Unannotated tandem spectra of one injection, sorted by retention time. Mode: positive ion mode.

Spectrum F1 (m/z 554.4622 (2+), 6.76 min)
++++ (above 60% of base peak): [89.0596]
+++ (25-60%): [133.0860; 57.0700]
++ (5-25%): [85.1010; 71.0855; 177.1112; 402.8014; 170.4325; 356.9788; 263.3346; 235.3131; 167.9258; 272.4391; 145.6773; 59.9635; 53.9061; 55.6665]

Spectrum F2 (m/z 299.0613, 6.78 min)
++++ (above 60% of base peak): [285.0273]
+++ (25-60%): [283.0480]
++ (5-25%): [299.0616; 268.9962; 91.0572; 227.0397; 73.0466; 81.0694; 253.1938; 267.0193; 263.9384; 91.9924]
+ (below 5%): [132.1655]

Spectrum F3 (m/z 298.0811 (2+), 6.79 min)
++++ (above 60% of base peak): [300.0617]
++ (5-25%): [284.0303; 282.0511]

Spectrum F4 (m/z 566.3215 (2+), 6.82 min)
++++ (above 60% of base peak): [104.1068; 507.2472]
+++ (25-60%): [146.9817]
++ (5-25%): [86.0962; 184.0729; 103.5455; 229.6744; 69.0332; 226.7388; 111.5373; 436.9311; 139.4968; 181.0687; 100.6823; 102.0335; 131.9222; 156.0146; 126.4256; 62.4740; 59.2932; 55.9269; 51.8907]

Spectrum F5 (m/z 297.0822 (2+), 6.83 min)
++++ (above 60% of base peak): [299.0610]
++ (5-25%): [283.0298; 281.0503]

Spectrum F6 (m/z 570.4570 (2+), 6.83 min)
++++ (above 60% of base peak): [89.0597]
+++ (25-60%): [133.0856; 57.0700; 71.0854; 184.0731; 85.1011]
++ (5-25%): [89.0114; 538.6179; 167.9781; 461.5274; 248.3001; 111.8340; 86.0963; 232.2939; 56.1764]

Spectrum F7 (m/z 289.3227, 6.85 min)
++++ (above 60% of base peak): [171.0136]
+++ (25-60%): [289.3222]
++ (5-25%): [155.0186; 153.0031; 239.1126; 259.3120]
+ (below 5%): [271.3126; 223.1179; 137.0080]

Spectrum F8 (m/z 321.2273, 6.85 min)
++++ (above 60% of base peak): [98.9841]
+++ (25-60%): [137.5011; 71.3978; 59.5996; 56.8605; 129.5984; 86.0321]

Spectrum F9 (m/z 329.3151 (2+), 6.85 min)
++++ (above 60% of base peak): [329.3146; 98.9840]
++ (5-25%): [123.0416; 164.9198; 174.9918; 129.0177; 137.7305]
+ (below 5%): [253.1644; 255.1187; 183.0630; 137.0571; 197.0785; 125.0204; 186.9142; 75.3856; 168.9389; 94.5758; 54.8516]

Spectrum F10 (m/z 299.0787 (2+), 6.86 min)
++++ (above 60% of base peak): [301.0587]
++ (5-25%): [285.0271; 283.0482]

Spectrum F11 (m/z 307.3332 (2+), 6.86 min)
++++ (above 60% of base peak): [289.3223]
++ (5-25%): [259.3120; 164.9200; 271.3113; 149.0230; 56.0496]
+ (below 5%): [171.0134; 81.0697]

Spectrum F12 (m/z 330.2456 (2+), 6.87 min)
++++ (above 60% of base peak): [330.2460; 226.2528]
+++ (25-60%): [81.0697; 284.2403; 313.2169; 95.0854; 98.9841; 83.0854]
++ (5-25%): [87.0265; 69.0697; 109.1009; 101.0422; 241.1998; 76.0215; 67.0541; 97.1011; 319.5999; 288.9164; 173.5483; 111.5707; 305.4668; 77.0855]

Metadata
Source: Homo sapiens
Acquired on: Thermo Q Exactive Orbitrap
This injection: time: 24 hours; method: reversed phase C18, positive mode; genotype: wild type; treatment: 13C3 serine tracer; material: lung cancer cells; strain: A549
Dataset: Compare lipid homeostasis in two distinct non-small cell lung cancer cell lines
